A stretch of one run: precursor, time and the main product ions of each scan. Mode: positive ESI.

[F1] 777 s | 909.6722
398.342|729
399.344|999
400.348|458
401.352|47

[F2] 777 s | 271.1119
115.053|971
116.056|118
117.057|89
128.055|139
129.066|501
130.069|93
139.053|211
140.050|121
142.064|256
143.073|102
156.079|176
166.068|106
167.073|65
168.070|104
169.077|445
170.077|77
211.087|69
229.096|137
239.081|65
257.093|999
258.095|214
271.108|492

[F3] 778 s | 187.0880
89.035|272
91.046|322
102.047|999
103.036|215
104.066|215
107.035|114
114.024|177
115.057|436
117.054|531
126.042|367
127.113|247
128.045|468
130.070|291
131.097|101
133.044|468
170.072|209

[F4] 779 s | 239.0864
91.059|431
96.043|323
97.056|480
103.052|353
103.976|147
105.064|98
108.061|372
109.073|627
114.049|500
115.059|999
116.059|245
119.093|480
121.070|353
123.028|470
127.113|548
129.160|147
140.041|264
142.077|294
143.076|353
158.082|372
168.060|304
230.098|294

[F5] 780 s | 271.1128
115.054|999
116.055|168
117.058|89
128.056|268
129.067|623
130.070|147
139.053|165
140.050|212
141.056|71
142.064|354
143.069|107
155.066|142
156.081|214
166.065|149
168.070|110
169.077|730
170.075|118
183.091|121
193.080|56
229.099|77
257.093|832
258.095|241

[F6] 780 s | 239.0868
90.035|228
91.048|863
93.067|195
95.086|201
97.069|174
104.073|288
105.068|434
108.087|217
109.097|244
115.055|999
116.091|206
118.074|244
123.110|174
128.054|206
131.061|223
133.089|217
135.108|223
137.091|119
139.050|201
154.031|271
158.082|201
229.101|141

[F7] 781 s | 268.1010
104.046|81
105.067|81
108.103|45
110.046|44
115.052|901
117.058|59
118.063|80
128.056|217
129.068|330
130.028|52
132.042|50
139.049|54
167.066|71
168.090|48
169.073|212
170.055|44
192.088|44
229.142|46
253.097|56
257.091|999
266.077|81
268.099|261

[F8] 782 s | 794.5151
253.074|41
271.098|48
278.110|124
315.115|44
363.230|57
389.140|158
398.341|999
399.182|48
399.348|396
400.332|46
409.172|105
415.253|46
502.184|88
778.492|53

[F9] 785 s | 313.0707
91.048|52
103.050|36
108.042|35
128.065|62
129.062|64
143.065|46
155.056|57
256.087|36
270.067|47
278.107|50
283.049|48
285.127|61
286.147|46
294.152|50
295.061|85
295.166|40
296.141|52
297.055|39
298.044|209
299.056|62
300.044|43
313.073|999

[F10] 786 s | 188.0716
102.044|999
103.047|211
115.052|60
117.056|496
118.057|101
128.048|327
129.054|566
130.061|97
133.055|79
145.055|73
160.077|48
188.069|136

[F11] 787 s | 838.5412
274.179|235
278.096|708
284.136|230
320.057|218
358.137|226
387.121|222
398.338|821
401.101|251
409.129|303
421.257|388
422.200|226
428.141|235
455.320|404
486.164|328
495.154|230
501.098|251
503.160|275
534.312|230
546.231|328
583.237|226
704.261|263
838.545|999

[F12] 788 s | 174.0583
89.021|55
91.047|466
98.054|422
99.954|100
102.044|999
103.050|810
113.015|111
115.052|611
117.050|488
118.066|611
130.061|633
133.153|100
138.907|178

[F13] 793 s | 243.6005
102.043|258
103.043|167
104.048|84
115.052|190
117.058|96
118.072|49
120.038|110
126.040|54
127.052|124
128.056|134
129.052|333
130.063|999
131.066|91
133.051|66
143.071|141
148.034|84
154.064|343
155.059|112
156.074|61
166.063|57
167.081|49

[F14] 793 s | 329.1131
109.074|93
121.043|100
140.050|138
143.076|87
168.081|85
248.089|78
255.090|86
257.076|90
269.093|288
270.102|115
273.091|78
279.074|704
285.086|101
295.187|97
297.089|999
298.086|235
310.112|83
311.105|624
312.127|109
313.115|87
315.091|360
327.203|121

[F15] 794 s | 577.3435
110.070|125
122.070|75
123.077|152
124.083|67
144.052|20
257.103|34
259.092|35
277.107|30
277.223|32
278.100|37
279.097|37
281.102|34
283.120|46
284.116|34
295.214|24
301.098|81
302.096|39
323.075|37
443.139|20
559.332|57
575.270|49
577.342|999

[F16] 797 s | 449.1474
95.048|34
118.062|25
121.027|95
130.059|33
260.100|23
271.109|30
277.096|29
278.104|66
279.105|28
295.092|27
299.107|32
313.117|26
314.110|35
318.107|24
370.161|429
371.167|145
372.183|26
388.170|26
414.264|23
430.125|28
447.179|69
449.151|999

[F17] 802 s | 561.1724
120.042|53
130.062|29
259.089|36
278.120|30
279.124|28
284.080|25
285.094|34
289.099|24
334.079|28
347.118|26
377.123|25
396.317|25
414.110|28
424.137|29
425.152|28
426.123|43
433.113|25
544.165|27
558.187|33
558.344|25
559.208|111
561.174|999

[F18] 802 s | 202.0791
89.032|66
100.103|48
102.045|999
103.041|61
103.084|75
104.056|91
105.044|57
106.058|101
107.069|70
109.102|66
115.051|251
117.060|130
119.044|145
128.046|161
129.057|372
130.061|118
132.042|63
142.101|50
143.080|123
158.154|70
161.042|55
190.193|63

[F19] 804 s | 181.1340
95.097|480
96.069|764
97.022|362
108.062|500
120.045|999
121.045|372
122.093|421
123.094|637
124.059|401
126.880|59
156.090|59

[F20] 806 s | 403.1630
98.093|103
129.057|57
278.105|414
279.108|64
400.354|108
401.360|999

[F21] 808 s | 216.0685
89.033|276
91.048|221
100.014|117
101.035|107
102.034|380
103.051|856
104.050|419
105.052|117
106.092|133
116.048|555
118.060|217
119.045|126
126.053|256
128.045|587
129.053|425
130.060|999
133.051|133
137.060|136
144.062|169
146.061|448
214.081|227
216.066|185

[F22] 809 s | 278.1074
102.046|138
103.064|161
104.052|248
105.067|271
115.056|144
116.044|155
120.039|348
121.049|158
129.054|222
130.063|492
131.069|135
132.041|187
132.114|164
133.051|288
134.060|141
155.101|184
259.083|374
260.094|999
261.075|150
261.174|181
262.110|213
276.075|570

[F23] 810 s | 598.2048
106.997|117
118.030|36
130.031|30
142.085|37
147.061|29
157.041|29
246.091|26
274.087|389
275.096|66
277.094|37
292.098|505
293.098|119
307.114|637
308.116|118
309.109|40
596.203|37
598.204|999

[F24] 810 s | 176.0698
75.974|121
103.048|999
105.051|344
107.046|525
131.987|146
174.100|327

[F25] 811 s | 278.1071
90.027|106
91.047|143
97.999|106
102.031|188
103.057|267
109.024|108
115.055|283
117.065|127
128.048|116
131.049|116
143.073|114
155.063|204
156.085|111
162.071|114
199.002|143
259.094|346
260.093|711
261.071|193
270.121|127
275.138|132
276.082|193
278.105|999

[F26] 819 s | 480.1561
116.048|138
271.085|86
283.086|50
297.103|394
298.103|80
315.111|82
325.097|459
326.101|94
343.107|999
344.112|229
345.117|41
480.154|606

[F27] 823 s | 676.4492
261.069|75
277.090|112
289.203|118
295.177|73
308.094|81
313.108|78
315.079|71
330.114|78
333.220|74
337.124|71
381.256|531
382.255|97
414.329|132
436.144|78
465.321|68
597.383|69
641.407|381
642.417|224
659.428|153
660.417|135
674.190|93
676.447|999

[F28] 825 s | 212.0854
113.038|236
114.035|119
115.050|61
140.049|999
141.051|142
167.060|88
185.076|44

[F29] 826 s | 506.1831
129.053|41
130.061|93
133.051|44
142.065|81
147.054|41
155.068|67
259.086|374
260.092|143
261.103|61
262.097|43
277.096|999
278.105|956
279.112|375
280.117|65
342.132|41
344.122|40
360.130|541
361.141|161
362.136|41
488.167|101
504.227|50
506.180|227

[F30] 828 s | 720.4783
97.061|30
121.097|34
278.102|44
279.112|25
333.097|25
333.223|30
365.104|26
377.242|43
381.261|40
385.113|28
398.340|33
414.344|86
415.337|41
465.298|32
553.357|41
685.432|151
686.448|79
703.446|162
704.434|59
705.432|32
718.287|62
720.475|999

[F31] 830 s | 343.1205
105.063|219
121.027|124
143.068|123
253.086|102
265.101|98
275.085|152
279.089|178
281.109|137
284.101|119
293.088|771
294.087|103
296.089|113
297.096|132
301.107|105
303.112|123
311.107|370
312.102|128
324.162|102
325.119|999
326.131|141
341.155|172
343.116|708

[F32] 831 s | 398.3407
98.093|149
99.096|10
126.127|9
396.332|7
398.342|999

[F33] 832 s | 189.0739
102.049|392
103.050|999
104.049|312
106.034|705
106.121|116
114.069|375
116.048|553
117.060|571
118.053|330
125.969|62
130.095|410
133.962|107
143.929|187
146.065|624

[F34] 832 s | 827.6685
398.349|51
414.336|999
415.339|775
416.346|112

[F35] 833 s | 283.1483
99.045|43
102.041|100
115.051|126
116.056|46
117.057|79
118.063|54
128.054|47
130.065|60
132.045|69
166.062|45
167.072|82
168.081|110
181.086|104
182.078|44
264.143|67
269.128|999
270.127|243
283.144|674

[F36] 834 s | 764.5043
121.097|40
278.104|53
279.105|26
289.203|29
327.068|26
333.221|26
347.105|29
377.249|54
381.250|26
398.339|25
414.335|227
415.341|59
416.145|24
426.130|26
477.211|25
630.187|28
729.453|140
730.471|50
747.470|135
748.471|87
762.256|39
764.500|999

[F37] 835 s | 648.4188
270.096|549
275.187|500
277.102|677
278.096|627
309.121|595
343.122|340
350.127|351
353.228|414
359.209|312
367.130|559
368.108|312
377.231|708
379.231|386
393.138|390
403.113|411
414.336|666
444.176|326
514.220|421
632.179|457
634.192|418
646.237|999
646.338|726

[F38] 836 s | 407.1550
120.040|47
130.062|48
255.092|73
256.095|96
271.096|97
272.093|356
273.100|999
274.106|253
278.093|83
279.102|43
291.102|43
293.101|42
317.091|130
335.109|102
370.262|54
388.121|41

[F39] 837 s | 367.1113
129.057|192
130.061|58
133.051|101
155.061|155
156.078|45
259.087|50
260.092|54
277.099|40
278.105|999
279.106|177
367.110|403

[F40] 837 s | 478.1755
129.056|216
130.037|120
133.052|92
155.061|188
259.087|649
260.090|170
277.097|834
278.105|999
279.107|188
343.109|116

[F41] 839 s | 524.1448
120.045|28
130.066|68
259.079|23
260.089|23
269.103|40
271.112|25
277.101|40
278.105|62
279.107|38
297.104|151
298.101|41
315.126|35
321.115|23
325.100|50
343.107|35
359.106|165
360.118|35
361.178|23
506.132|94
507.149|39
522.163|63
524.145|999

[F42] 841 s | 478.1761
129.057|310
130.038|143
133.051|107
155.062|259
259.087|661
260.091|204
277.098|932
278.105|999
279.107|162

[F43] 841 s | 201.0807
102.040|78
103.053|403
104.063|91
115.051|68
121.081|79
122.080|45
128.053|106
129.047|49
130.063|999
131.073|52
158.054|77
159.070|122

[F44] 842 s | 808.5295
260.097|206
273.111|130
275.104|137
277.101|259
278.108|289
279.113|103
283.092|101
319.120|147
333.223|114
386.092|103
405.124|123
407.121|112
407.258|137
419.143|103
434.140|111
441.111|103
459.171|123
460.141|170
478.167|320
773.484|209
792.513|259
808.521|999

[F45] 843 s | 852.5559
259.090|423
260.094|288
277.098|984
278.104|999
297.219|327
372.190|384
412.162|283
431.200|408
442.140|370
449.228|403
458.200|303
461.192|274
462.169|312
465.160|303
478.157|577
479.174|279
481.187|351
608.081|279
718.391|317
836.532|692
837.525|428
852.563|999

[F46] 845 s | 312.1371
104.046|83
106.080|61
128.059|66
130.059|103
140.049|166
146.019|68
155.074|78
162.049|72
185.073|121
259.089|61
263.069|78
265.053|71
266.129|142
268.128|78
276.124|124
279.110|999
280.116|260
292.070|316
293.094|141
294.117|95
295.135|81
312.140|214

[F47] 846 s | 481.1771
128.051|18
129.056|37
130.063|68
131.072|16
259.086|75
260.089|70
261.097|29
262.089|17
264.097|13
277.094|112
278.104|216
279.111|100
287.094|25
297.115|17
331.108|46
332.123|15
343.106|52
344.115|13
421.159|17
463.172|27
479.148|39
481.175|999

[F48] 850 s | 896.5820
278.104|300
293.092|999
294.105|205
325.095|95
347.132|109
376.026|104
391.262|130
417.169|112
431.207|101
452.136|97
453.256|97
478.134|85
481.149|89
498.126|87
501.167|130
514.199|87
565.570|114
587.246|150
607.178|92
608.171|141
880.518|84
881.555|101

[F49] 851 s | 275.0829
91.032|21
100.046|21
102.042|52
104.054|25
105.062|65
113.067|114
116.052|313
117.058|78
118.067|35
125.035|25
128.047|69
129.052|111
134.059|28
138.080|22
141.071|41
144.044|58
146.051|32
155.062|39
161.041|43
169.038|25
273.102|48
275.084|999

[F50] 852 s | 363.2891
104.044|227
105.071|549
107.048|352
110.115|227
115.063|227
116.064|227
117.058|227
131.061|236
132.046|401
133.100|227
136.070|223
155.063|232
156.090|254
271.093|442
287.164|286
302.102|250
327.271|433
343.114|999
344.112|522
347.105|227
353.662|245
361.104|361

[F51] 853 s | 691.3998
275.082|517
276.085|93
293.092|999
294.095|199

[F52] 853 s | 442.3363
115.073|144
117.092|999
120.061|122
273.106|107
279.092|133
283.103|249
289.099|112
291.216|151
297.105|194
298.135|273
307.119|225
309.225|124
324.109|122
381.186|113
409.122|394
410.116|134
414.276|133
425.306|781
426.148|164
426.301|315
440.165|245
440.310|510

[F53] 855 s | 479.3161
128.048|378
259.088|822
260.098|391
261.088|248
274.078|238
276.099|324
277.097|839
278.105|999
283.187|231
287.083|705
312.101|391
327.107|257
331.105|391
335.100|381
341.120|637
342.126|509
343.112|416
344.132|231
461.138|280
462.214|261
477.154|402
477.298|296

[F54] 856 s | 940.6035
120.039|246
259.084|360
264.111|140
277.097|511
278.107|159
279.091|114
293.097|204
369.170|199
376.145|122
393.133|140
393.201|127
394.129|119
399.149|122
401.111|148
412.170|999
413.162|398
418.128|138
429.272|130
435.109|148
570.202|127
651.242|170
809.561|132

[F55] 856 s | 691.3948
259.088|49
275.083|440
276.083|78
277.097|107
293.091|999
294.092|168
412.164|169
413.167|43

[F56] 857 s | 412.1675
92.045|81
120.043|999
121.045|74
129.056|435
130.054|242
133.050|67
155.061|374
156.077|170
259.087|558
260.091|154
275.118|49
277.098|799
278.103|300
279.106|45

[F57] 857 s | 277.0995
102.045|96
103.046|46
105.058|86
107.049|67
128.048|54
129.045|143
130.064|130
155.097|88
159.906|52
199.950|96
212.121|81
232.109|96
246.024|54
259.085|999
260.094|600
261.088|247
267.157|50
275.088|146
277.098|524

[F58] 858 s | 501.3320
120.040|42
129.051|51
133.075|92
155.061|57
278.104|999
279.107|173
343.140|59
365.138|40
439.141|56

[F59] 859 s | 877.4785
120.044|98
121.047|112
259.093|187
260.091|51
277.096|562
278.100|386
279.104|181
412.167|999
413.165|814
414.171|239
415.165|59
466.311|43

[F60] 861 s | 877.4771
120.044|165
121.040|45
259.080|129
260.087|119
275.121|44
277.091|280
278.099|536
279.102|48
315.091|43
412.163|999
413.167|973
414.165|321
415.166|144
448.296|47
481.148|47

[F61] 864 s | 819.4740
120.043|175
259.086|245
260.089|113
277.097|418
278.101|302
279.098|41
412.163|999
413.166|649
414.167|115
415.148|40

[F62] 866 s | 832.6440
319.243|134
320.243|82
337.252|428
338.257|262
354.280|906
355.282|628
356.283|102
372.288|290
373.290|187
390.300|91
391.303|66
408.310|999
409.314|577
410.318|97
425.335|110
426.338|59
430.293|48
815.616|318
816.617|811
817.622|307
818.617|69

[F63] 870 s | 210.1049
89.033|133
91.050|85
101.035|42
102.042|46
113.036|112
114.083|52
115.055|999
116.052|429
117.055|323
118.055|123
129.057|66
140.050|84
141.058|72
142.066|151
143.060|88
150.080|57
155.056|42
156.086|42
172.074|45
210.107|102

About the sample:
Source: Streptomyces
Instrument: micrOTOF-Q II
Preparation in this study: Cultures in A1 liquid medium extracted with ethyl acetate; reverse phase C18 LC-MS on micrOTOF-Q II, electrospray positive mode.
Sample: setting: deep sea; medium: A1 liquid medium; method: C18 reverse phase, ESI positive, micrOTOF-Q II; insecticidal activity class: C; extract: ethyl acetate; material: bacterial culture extract
Study: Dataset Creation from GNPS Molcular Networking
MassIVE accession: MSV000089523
